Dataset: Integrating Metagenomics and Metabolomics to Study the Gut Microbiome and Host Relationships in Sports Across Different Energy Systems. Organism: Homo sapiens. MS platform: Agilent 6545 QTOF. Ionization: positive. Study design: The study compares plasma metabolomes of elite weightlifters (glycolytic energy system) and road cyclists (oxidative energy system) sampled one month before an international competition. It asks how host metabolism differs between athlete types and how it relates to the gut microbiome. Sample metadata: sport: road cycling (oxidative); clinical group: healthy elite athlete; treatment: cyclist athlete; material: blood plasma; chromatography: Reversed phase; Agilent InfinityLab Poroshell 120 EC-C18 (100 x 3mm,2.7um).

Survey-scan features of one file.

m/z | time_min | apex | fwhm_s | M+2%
424.364 | 13.76 | 6.0e3 | 5 | -
407.336 | 13.76 | 4.0e3 | 6 | -
319.300 | 13.76 | 4.0e3 | 5 | -
447.346 | 13.76 | 2.7e3 | 49 | -
536.391 | 13.76 | 2.2e3 | 8 | -
797.651 | 13.76 | 1.5e3 | 20 | -
392.293 | 13.76 | 1.1e3 | 4 | -
799.604 | 13.76 | 1.1e3 | 24 | -
923.494 | 13.76 | 1.1e3 | 21 | -
538.388 | 13.77 | 6.2e3 | 8 | -
319.285 | 13.77 | 5.0e3 | 7 | -
485.323 | 13.77 | 1.7e3 | 7 | -
205.122 | 13.77 | 1.6e3 | 6 | -
380.338 | 13.77 | 1.5e3 | 4 | -
341.268 | 13.77 | 1.4e3 | 10 | -
899.496 | 13.77 | 1.1e3 | 32 | -
727.572 | 13.77 | 1.0e3 | 17 | -
386.232 | 13.79 | 5.3e3 | 4 | -
485.291 | 13.79 | 4.2e3 | 6 | -
107.049 | 13.79 | 3.6e3 | 21 | -
568.459 | 13.79 | 3.0e3 | 5 | -
391.189 | 13.79 | 2.9e3 | 3 | -
297.242 | 13.79 | 2.0e3 | 7 | -
568.477 | 13.79 | 1.7e3 | 14 | -
177.127 | 13.79 | 1.6e3 | 11 | -
702.539 | 13.79 | 1.3e3 | 13 | -
445.331 | 13.79 | 1.3e3 | 5 | -
514.378 | 13.80 | 2.3e3 | 8 | -
386.382 | 13.80 | 2.2e3 | 67 | -
838.553 | 13.80 | 1.5e3 | 5 | -
798.625 | 13.80 | 1.2e3 | 8 | -
718.558 | 13.82 | 1.9e3 | 13 | -
340.356 | 13.82 | 1.2e3 | 16 | -
826.554 | 13.82 | 1.1e3 | 18 | -
118.097 | 13.82 | 1.1e3 | 14 | -
281.248 | 13.84 | 4.9e3 | 15 | -
399.251 | 13.84 | 1.7e3 | 49 | -
449.363 | 13.84 | 1.6e3 | 20 | -
747.606 | 13.84 | 1.5e3 | 40 | -
785.708 | 13.84 | 1.4e3 | 8 | -
